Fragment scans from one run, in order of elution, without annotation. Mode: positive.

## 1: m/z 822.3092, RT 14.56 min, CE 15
| n | Peak m/z | intensity |
| :--- | :--- | :--- |
| 1 | 110.072 | 40 |
| 2 | 120.079 | 72 |
| 3 | 129.099 | 47 |
| 4 | 129.104 | 100 |
| 5 | 133.144 | 55 |
| 6 | 136.076 | 73 |
| 7 | 173.032 | 39 |
| 8 | 182.868 | 51 |
| 9 | 242.763 | 37 |
| 10 | 249.121 | 45 |
| 11 | 735.336 | 90 |
| 12 | 738.774 | 37 |
| 13 | 774.059 | 41 |
| 14 | 778.705 | 57 |
| 15 | 786.200 | 43 |
| 16 | 799.858 | 36 |
| 17 | 800.555 | 49 |
| 18 | 806.295 | 49 |

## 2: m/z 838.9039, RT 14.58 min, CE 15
| n | Peak m/z | intensity |
| :--- | :--- | :--- |
| 1 | 110.072 | 81 |
| 2 | 120.079 | 34 |
| 3 | 129.104 | 100 |
| 4 | 130.047 | 29 |
| 5 | 136.079 | 25 |
| 6 | 710.669 | 25 |
| 7 | 753.354 | 41 |
| 8 | 757.362 | 25 |
| 9 | 772.375 | 27 |
| 10 | 782.583 | 31 |
| 11 | 785.428 | 26 |
| 12 | 799.598 | 31 |
| 13 | 805.885 | 26 |
| 14 | 815.241 | 36 |
| 15 | 816.449 | 28 |
| 16 | 821.114 | 31 |
| 17 | 832.405 | 33 |
| 18 | 835.183 | 25 |

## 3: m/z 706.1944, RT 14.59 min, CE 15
| n | Peak m/z | intensity |
| :--- | :--- | :--- |
| 1 | 109.074 | 8 |
| 2 | 110.070 | 7 |
| 3 | 129.103 | 22 |
| 4 | 130.049 | 8 |
| 5 | 136.080 | 6 |
| 6 | 231.046 | 7 |
| 7 | 345.278 | 6 |
| 8 | 484.114 | 6 |
| 9 | 485.110 | 14 |
| 10 | 548.280 | 6 |
| 11 | 644.130 | 11 |
| 12 | 649.572 | 8 |
| 13 | 681.769 | 7 |
| 14 | 691.412 | 5 |
| 15 | 697.387 | 7 |
| 16 | 700.827 | 6 |
| 17 | 706.188 | 100 |
| 18 | 706.204 | 56 |

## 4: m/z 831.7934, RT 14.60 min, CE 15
| n | Peak m/z | intensity |
| :--- | :--- | :--- |
| 1 | 110.070 | 30 |
| 2 | 136.076 | 24 |
| 3 | 147.067 | 28 |
| 4 | 169.135 | 19 |
| 5 | 221.084 | 47 |
| 6 | 266.999 | 34 |
| 7 | 281.051 | 69 |
| 8 | 282.053 | 19 |
| 9 | 283.137 | 18 |
| 10 | 355.068 | 100 |
| 11 | 356.068 | 33 |
| 12 | 779.968 | 18 |
| 13 | 821.813 | 20 |
| 14 | 824.109 | 17 |
| 15 | 827.319 | 19 |
| 16 | 827.829 | 17 |
| 17 | 827.915 | 19 |
| 18 | 829.932 | 30 |

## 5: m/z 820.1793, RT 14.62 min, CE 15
| n | Peak m/z | intensity |
| :--- | :--- | :--- |
| 1 | 103.882 | 52 |
| 2 | 103.941 | 46 |
| 3 | 110.071 | 65 |
| 4 | 120.081 | 100 |
| 5 | 129.102 | 84 |
| 6 | 136.075 | 71 |
| 7 | 170.966 | 44 |
| 8 | 210.025 | 46 |
| 9 | 226.122 | 37 |
| 10 | 287.085 | 36 |
| 11 | 665.701 | 39 |
| 12 | 720.999 | 38 |
| 13 | 736.078 | 40 |
| 14 | 803.755 | 42 |
| 15 | 810.914 | 56 |
| 16 | 814.204 | 49 |
| 17 | 816.177 | 44 |
| 18 | 818.559 | 37 |

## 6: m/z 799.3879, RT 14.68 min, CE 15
| n | Peak m/z | intensity |
| :--- | :--- | :--- |
| 1 | 110.070 | 81 |
| 2 | 110.075 | 37 |
| 3 | 120.079 | 43 |
| 4 | 129.102 | 100 |
| 5 | 143.116 | 30 |
| 6 | 695.613 | 37 |
| 7 | 737.775 | 33 |
| 8 | 754.024 | 34 |
| 9 | 756.157 | 31 |
| 10 | 758.682 | 41 |
| 11 | 766.073 | 32 |
| 12 | 779.169 | 32 |
| 13 | 780.640 | 30 |
| 14 | 782.371 | 37 |
| 15 | 783.012 | 36 |
| 16 | 784.063 | 30 |
| 17 | 786.064 | 49 |
| 18 | 792.370 | 31 |

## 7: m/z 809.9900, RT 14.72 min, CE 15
| n | Peak m/z | intensity |
| :--- | :--- | :--- |
| 1 | 110.072 | 77 |
| 2 | 127.040 | 46 |
| 3 | 129.101 | 100 |
| 4 | 136.075 | 45 |
| 5 | 139.086 | 34 |
| 6 | 144.068 | 43 |
| 7 | 167.865 | 88 |
| 8 | 197.103 | 36 |
| 9 | 203.883 | 36 |
| 10 | 550.931 | 40 |
| 11 | 703.206 | 41 |
| 12 | 730.869 | 40 |
| 13 | 739.984 | 38 |
| 14 | 752.720 | 47 |
| 15 | 762.398 | 42 |
| 16 | 770.489 | 44 |
| 17 | 793.910 | 43 |
| 18 | 807.821 | 36 |

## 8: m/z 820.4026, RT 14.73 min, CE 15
| n | Peak m/z | intensity |
| :--- | :--- | :--- |
| 1 | 110.072 | 46 |
| 2 | 120.080 | 33 |
| 3 | 120.084 | 58 |
| 4 | 129.105 | 53 |
| 5 | 136.076 | 100 |
| 6 | 205.100 | 25 |
| 7 | 534.312 | 26 |
| 8 | 655.868 | 32 |
| 9 | 710.336 | 26 |
| 10 | 747.139 | 27 |
| 11 | 763.792 | 45 |
| 12 | 764.511 | 33 |
| 13 | 788.681 | 27 |
| 14 | 789.775 | 26 |
| 15 | 792.952 | 26 |
| 16 | 814.396 | 26 |
| 17 | 816.919 | 32 |
| 18 | 818.391 | 51 |

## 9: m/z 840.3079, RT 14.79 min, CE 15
| n | Peak m/z | intensity |
| :--- | :--- | :--- |
| 1 | 110.071 | 78 |
| 2 | 120.081 | 79 |
| 3 | 129.103 | 100 |
| 4 | 136.076 | 55 |
| 5 | 137.078 | 38 |
| 6 | 728.108 | 33 |
| 7 | 735.518 | 33 |
| 8 | 750.285 | 35 |
| 9 | 771.592 | 38 |
| 10 | 789.390 | 36 |
| 11 | 795.481 | 41 |
| 12 | 797.712 | 52 |
| 13 | 821.600 | 42 |
| 14 | 827.959 | 34 |
| 15 | 831.435 | 35 |
| 16 | 834.012 | 41 |
| 17 | 837.254 | 37 |
| 18 | 838.429 | 39 |

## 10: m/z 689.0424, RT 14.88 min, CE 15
| n | Peak m/z | intensity |
| :--- | :--- | :--- |
| 1 | 110.070 | 23 |
| 2 | 120.080 | 85 |
| 3 | 127.089 | 23 |
| 4 | 129.102 | 100 |
| 5 | 136.076 | 72 |
| 6 | 138.054 | 32 |
| 7 | 139.086 | 21 |
| 8 | 181.100 | 32 |
| 9 | 205.096 | 21 |
| 10 | 209.095 | 27 |
| 11 | 226.116 | 46 |
| 12 | 314.132 | 26 |
| 13 | 527.152 | 33 |
| 14 | 663.955 | 22 |
| 15 | 679.959 | 25 |
| 16 | 683.373 | 21 |
| 17 | 686.165 | 28 |
| 18 | 686.368 | 24 |

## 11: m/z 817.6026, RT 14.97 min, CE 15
| n | Peak m/z | intensity |
| :--- | :--- | :--- |
| 1 | 120.081 | 62 |
| 2 | 129.103 | 100 |
| 3 | 132.142 | 37 |
| 4 | 148.055 | 58 |
| 5 | 159.092 | 39 |
| 6 | 201.121 | 38 |
| 7 | 262.192 | 40 |
| 8 | 436.385 | 40 |
| 9 | 644.358 | 61 |
| 10 | 763.712 | 42 |
| 11 | 770.702 | 48 |
| 12 | 779.828 | 42 |
| 13 | 786.008 | 42 |
| 14 | 808.103 | 39 |
| 15 | 811.840 | 47 |
| 16 | 812.189 | 86 |
| 17 | 812.244 | 50 |
| 18 | 815.310 | 43 |

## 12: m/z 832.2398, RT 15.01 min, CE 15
| n | Peak m/z | intensity |
| :--- | :--- | :--- |
| 1 | 129.103 | 14 |
| 2 | 136.077 | 22 |
| 3 | 147.066 | 21 |
| 4 | 207.032 | 25 |
| 5 | 221.086 | 54 |
| 6 | 266.998 | 29 |
| 7 | 281.046 | 27 |
| 8 | 281.052 | 58 |
| 9 | 282.051 | 23 |
| 10 | 326.967 | 20 |
| 11 | 341.009 | 16 |
| 12 | 341.021 | 21 |
| 13 | 355.068 | 100 |
| 14 | 356.067 | 32 |
| 15 | 356.076 | 12 |
| 16 | 357.065 | 14 |
| 17 | 813.935 | 17 |
| 18 | 827.493 | 13 |

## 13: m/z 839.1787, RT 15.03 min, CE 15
| n | Peak m/z | intensity |
| :--- | :--- | :--- |
| 1 | 127.089 | 54 |
| 2 | 129.104 | 97 |
| 3 | 693.388 | 55 |
| 4 | 697.352 | 68 |
| 5 | 740.531 | 81 |
| 6 | 751.365 | 58 |
| 7 | 765.455 | 77 |
| 8 | 790.914 | 61 |
| 9 | 791.247 | 61 |
| 10 | 793.266 | 58 |
| 11 | 811.357 | 56 |
| 12 | 813.538 | 57 |
| 13 | 822.393 | 53 |
| 14 | 825.435 | 61 |
| 15 | 827.103 | 54 |
| 16 | 830.645 | 58 |
| 17 | 832.420 | 100 |
| 18 | 835.652 | 99 |

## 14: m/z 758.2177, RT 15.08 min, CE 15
| n | Peak m/z | intensity |
| :--- | :--- | :--- |
| 1 | 129.102 | 9 |
| 2 | 147.066 | 27 |
| 3 | 207.033 | 22 |
| 4 | 221.085 | 29 |
| 5 | 266.999 | 11 |
| 6 | 281.051 | 100 |
| 7 | 282.052 | 23 |
| 8 | 283.050 | 12 |
| 9 | 324.983 | 8 |
| 10 | 326.966 | 21 |
| 11 | 341.017 | 41 |
| 12 | 342.020 | 14 |
| 13 | 343.015 | 8 |
| 14 | 355.069 | 20 |
| 15 | 415.041 | 9 |
| 16 | 429.086 | 15 |
| 17 | 503.106 | 11 |
| 18 | 758.218 | 7 |

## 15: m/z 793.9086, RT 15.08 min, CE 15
| n | Peak m/z | intensity |
| :--- | :--- | :--- |
| 1 | 110.070 | 54 |
| 2 | 110.075 | 67 |
| 3 | 120.081 | 85 |
| 4 | 129.101 | 100 |
| 5 | 129.105 | 58 |
| 6 | 587.667 | 47 |
| 7 | 590.630 | 43 |
| 8 | 659.346 | 54 |
| 9 | 697.755 | 54 |
| 10 | 709.033 | 68 |
| 11 | 712.028 | 56 |
| 12 | 722.402 | 74 |
| 13 | 747.053 | 49 |
| 14 | 747.586 | 43 |
| 15 | 765.645 | 54 |
| 16 | 778.347 | 46 |
| 17 | 787.255 | 52 |
| 18 | 791.303 | 50 |

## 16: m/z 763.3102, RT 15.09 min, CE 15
| n | Peak m/z | intensity |
| :--- | :--- | :--- |
| 1 | 120.078 | 40 |
| 2 | 129.103 | 74 |
| 3 | 136.075 | 56 |
| 4 | 155.082 | 41 |
| 5 | 283.054 | 36 |
| 6 | 290.805 | 36 |
| 7 | 324.048 | 49 |
| 8 | 412.430 | 50 |
| 9 | 521.788 | 36 |
| 10 | 636.339 | 50 |
| 11 | 640.400 | 39 |
| 12 | 713.823 | 58 |
| 13 | 732.097 | 44 |
| 14 | 735.012 | 54 |
| 15 | 745.201 | 55 |
| 16 | 751.676 | 100 |
| 17 | 758.045 | 38 |
| 18 | 758.582 | 90 |

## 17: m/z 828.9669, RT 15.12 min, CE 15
| n | Peak m/z | intensity |
| :--- | :--- | :--- |
| 1 | 120.082 | 23 |
| 2 | 129.102 | 67 |
| 3 | 207.035 | 21 |
| 4 | 221.085 | 47 |
| 5 | 240.134 | 28 |
| 6 | 266.995 | 20 |
| 7 | 267.001 | 25 |
| 8 | 281.051 | 82 |
| 9 | 341.019 | 31 |
| 10 | 355.068 | 100 |
| 11 | 400.986 | 22 |
| 12 | 781.832 | 20 |
| 13 | 786.967 | 29 |
| 14 | 793.446 | 34 |
| 15 | 812.691 | 37 |
| 16 | 814.424 | 23 |
| 17 | 817.589 | 27 |
| 18 | 826.608 | 29 |

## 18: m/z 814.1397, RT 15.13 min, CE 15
| n | Peak m/z | intensity |
| :--- | :--- | :--- |
| 1 | 120.082 | 85 |
| 2 | 129.102 | 63 |
| 3 | 129.105 | 48 |
| 4 | 159.091 | 66 |
| 5 | 226.118 | 48 |
| 6 | 371.204 | 81 |
| 7 | 644.854 | 56 |
| 8 | 662.761 | 49 |
| 9 | 686.773 | 55 |
| 10 | 702.627 | 63 |
| 11 | 708.389 | 52 |
| 12 | 752.246 | 62 |
| 13 | 764.645 | 100 |
| 14 | 775.676 | 58 |
| 15 | 780.686 | 49 |
| 16 | 798.960 | 48 |
| 17 | 808.667 | 82 |
| 18 | 812.395 | 66 |

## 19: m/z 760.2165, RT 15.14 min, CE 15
| n | Peak m/z | intensity |
| :--- | :--- | :--- |
| 1 | 120.081 | 17 |
| 2 | 147.066 | 43 |
| 3 | 207.034 | 21 |
| 4 | 221.083 | 41 |
| 5 | 281.051 | 100 |
| 6 | 282.046 | 29 |
| 7 | 282.054 | 31 |
| 8 | 283.048 | 64 |
| 9 | 326.964 | 21 |
| 10 | 327.961 | 14 |
| 11 | 341.018 | 28 |
| 12 | 342.016 | 41 |
| 13 | 343.014 | 13 |
| 14 | 355.071 | 22 |
| 15 | 356.068 | 13 |
| 16 | 415.036 | 14 |
| 17 | 429.087 | 15 |
| 18 | 760.223 | 16 |

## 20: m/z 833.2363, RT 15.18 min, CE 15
| n | Peak m/z | intensity |
| :--- | :--- | :--- |
| 1 | 147.066 | 21 |
| 2 | 207.033 | 19 |
| 3 | 221.084 | 46 |
| 4 | 222.085 | 11 |
| 5 | 266.999 | 31 |
| 6 | 267.999 | 10 |
| 7 | 281.051 | 78 |
| 8 | 282.050 | 23 |
| 9 | 326.966 | 10 |
| 10 | 341.017 | 26 |
| 11 | 342.016 | 9 |
| 12 | 343.013 | 7 |
| 13 | 355.070 | 100 |
| 14 | 356.071 | 40 |
| 15 | 357.065 | 14 |
| 16 | 415.034 | 9 |
| 17 | 429.090 | 8 |
| 18 | 833.245 | 8 |

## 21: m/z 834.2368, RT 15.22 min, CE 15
| n | Peak m/z | intensity |
| :--- | :--- | :--- |
| 1 | 147.066 | 31 |
| 2 | 207.033 | 23 |
| 3 | 221.084 | 65 |
| 4 | 222.087 | 15 |
| 5 | 266.999 | 44 |
| 6 | 267.999 | 21 |
| 7 | 281.051 | 87 |
| 8 | 282.052 | 47 |
| 9 | 283.049 | 41 |
| 10 | 326.964 | 15 |
| 11 | 341.015 | 23 |
| 12 | 342.017 | 25 |
| 13 | 343.014 | 14 |
| 14 | 355.069 | 100 |
| 15 | 356.071 | 60 |
| 16 | 357.067 | 59 |
| 17 | 415.035 | 15 |
| 18 | 834.236 | 17 |

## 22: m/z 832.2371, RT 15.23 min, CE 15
| n | Peak m/z | intensity |
| :--- | :--- | :--- |
| 1 | 147.066 | 22 |
| 2 | 207.032 | 19 |
| 3 | 221.085 | 50 |
| 4 | 222.086 | 7 |
| 5 | 266.998 | 34 |
| 6 | 267.999 | 8 |
| 7 | 281.050 | 82 |
| 8 | 282.051 | 20 |
| 9 | 283.049 | 11 |
| 10 | 326.965 | 14 |
| 11 | 341.016 | 25 |
| 12 | 355.069 | 100 |
| 13 | 356.069 | 28 |
| 14 | 356.077 | 8 |
| 15 | 357.065 | 14 |
| 16 | 400.981 | 12 |
| 17 | 429.091 | 8 |
| 18 | 832.230 | 10 |

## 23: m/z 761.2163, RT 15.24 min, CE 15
| n | Peak m/z | intensity |
| :--- | :--- | :--- |
| 1 | 147.065 | 36 |
| 2 | 207.034 | 22 |
| 3 | 221.083 | 35 |
| 4 | 222.085 | 18 |
| 5 | 223.082 | 16 |
| 6 | 266.997 | 15 |
| 7 | 281.051 | 100 |
| 8 | 282.052 | 62 |
| 9 | 283.048 | 74 |
| 10 | 284.051 | 20 |
| 11 | 326.965 | 21 |
| 12 | 327.966 | 18 |
| 13 | 341.017 | 74 |
| 14 | 342.013 | 15 |
| 15 | 343.014 | 36 |
| 16 | 357.068 | 14 |
| 17 | 417.031 | 16 |
| 18 | 431.081 | 17 |

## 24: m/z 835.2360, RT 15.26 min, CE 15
| n | Peak m/z | intensity |
| :--- | :--- | :--- |
| 1 | 147.065 | 34 |
| 2 | 207.032 | 21 |
| 3 | 208.033 | 22 |
| 4 | 221.084 | 48 |
| 5 | 223.081 | 25 |
| 6 | 266.999 | 45 |
| 7 | 268.000 | 21 |
| 8 | 281.050 | 79 |
| 9 | 282.050 | 47 |
| 10 | 283.047 | 52 |
| 11 | 341.015 | 27 |
| 12 | 342.014 | 21 |
| 13 | 343.017 | 26 |
| 14 | 355.070 | 100 |
| 15 | 356.070 | 58 |
| 16 | 357.062 | 61 |
| 17 | 357.072 | 43 |
| 18 | 835.239 | 20 |

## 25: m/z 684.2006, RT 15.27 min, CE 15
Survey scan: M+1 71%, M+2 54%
| n | Peak m/z | intensity |
| :--- | :--- | :--- |
| 1 | 147.067 | 26 |
| 2 | 149.045 | 10 |
| 3 | 207.032 | 33 |
| 4 | 221.084 | 38 |
| 5 | 266.999 | 22 |
| 6 | 281.053 | 20 |
| 7 | 324.986 | 14 |
| 8 | 341.017 | 100 |
| 9 | 342.017 | 30 |
| 10 | 343.013 | 17 |
| 11 | 355.071 | 25 |
| 12 | 356.073 | 8 |
| 13 | 357.067 | 9 |
| 14 | 400.983 | 14 |
| 15 | 429.087 | 39 |
| 16 | 430.085 | 18 |
| 17 | 431.089 | 12 |
| 18 | 684.200 | 11 |

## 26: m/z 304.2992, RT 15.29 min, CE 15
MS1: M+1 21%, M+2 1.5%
| n | Peak m/z | intensity |
| :--- | :--- | :--- |
| 1 | 108.044 | 5 |
| 2 | 116.015 | 5 |
| 3 | 142.091 | 6 |
| 4 | 179.122 | 5 |
| 5 | 186.090 | 6 |
| 6 | 196.979 | 6 |
| 7 | 212.237 | 100 |
| 8 | 213.239 | 16 |
| 9 | 247.150 | 5 |
| 10 | 248.994 | 7 |
| 11 | 250.967 | 11 |
| 12 | 251.825 | 5 |
| 13 | 260.225 | 5 |
| 14 | 262.180 | 12 |
| 15 | 265.020 | 9 |
| 16 | 266.016 | 5 |
| 17 | 290.175 | 7 |
| 18 | 304.299 | 81 |

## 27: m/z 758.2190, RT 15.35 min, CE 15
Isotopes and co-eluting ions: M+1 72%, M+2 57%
| n | Peak m/z | intensity |
| :--- | :--- | :--- |
| 1 | 147.066 | 24 |
| 2 | 149.045 | 8 |
| 3 | 207.033 | 20 |
| 4 | 221.084 | 30 |
| 5 | 222.085 | 9 |
| 6 | 266.997 | 10 |
| 7 | 281.051 | 100 |
| 8 | 282.051 | 25 |
| 9 | 283.048 | 16 |
| 10 | 326.966 | 16 |
| 11 | 341.011 | 10 |
| 12 | 341.019 | 27 |
| 13 | 342.017 | 14 |
| 14 | 355.069 | 19 |
| 15 | 415.036 | 15 |
| 16 | 429.088 | 12 |
| 17 | 503.107 | 9 |
| 18 | 758.218 | 11 |

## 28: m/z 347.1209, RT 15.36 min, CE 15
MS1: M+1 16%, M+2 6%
| n | Peak m/z | intensity |
| :--- | :--- | :--- |
| 1 | 119.035 | 4 |
| 2 | 119.041 | 8 |
| 3 | 130.087 | 19 |
| 4 | 136.062 | 100 |
| 5 | 137.046 | 6 |
| 6 | 137.065 | 8 |
| 7 | 156.087 | 5 |
| 8 | 176.080 | 5 |
| 9 | 211.206 | 4 |
| 10 | 240.271 | 4 |
| 11 | 283.145 | 4 |
| 12 | 286.181 | 4 |
| 13 | 291.088 | 5 |
| 14 | 292.253 | 5 |
| 15 | 328.960 | 4 |
| 16 | 330.311 | 4 |
| 17 | 330.410 | 8 |
| 18 | 345.170 | 5 |

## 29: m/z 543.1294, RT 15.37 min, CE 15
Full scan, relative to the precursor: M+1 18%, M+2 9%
| n | Peak m/z | intensity |
| :--- | :--- | :--- |
| 1 | 152.086 | 8 |
| 2 | 209.101 | 9 |
| 3 | 210.121 | 8 |
| 4 | 211.106 | 9 |
| 5 | 240.085 | 10 |
| 6 | 262.093 | 9 |
| 7 | 334.134 | 12 |
| 8 | 345.155 | 9 |
| 9 | 389.217 | 12 |
| 10 | 397.257 | 9 |
| 11 | 398.194 | 9 |
| 12 | 414.239 | 11 |
| 13 | 420.252 | 8 |
| 14 | 445.956 | 9 |
| 15 | 527.340 | 15 |
| 16 | 534.267 | 9 |
| 17 | 543.121 | 58 |
| 18 | 543.137 | 100 |

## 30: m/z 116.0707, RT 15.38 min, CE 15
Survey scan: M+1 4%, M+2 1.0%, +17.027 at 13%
| n | Peak m/z | intensity |
| :--- | :--- | :--- |
| 1 | 101.274 | 4 |
| 2 | 105.779 | 100 |

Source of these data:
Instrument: Waters SYNAPT G2-S
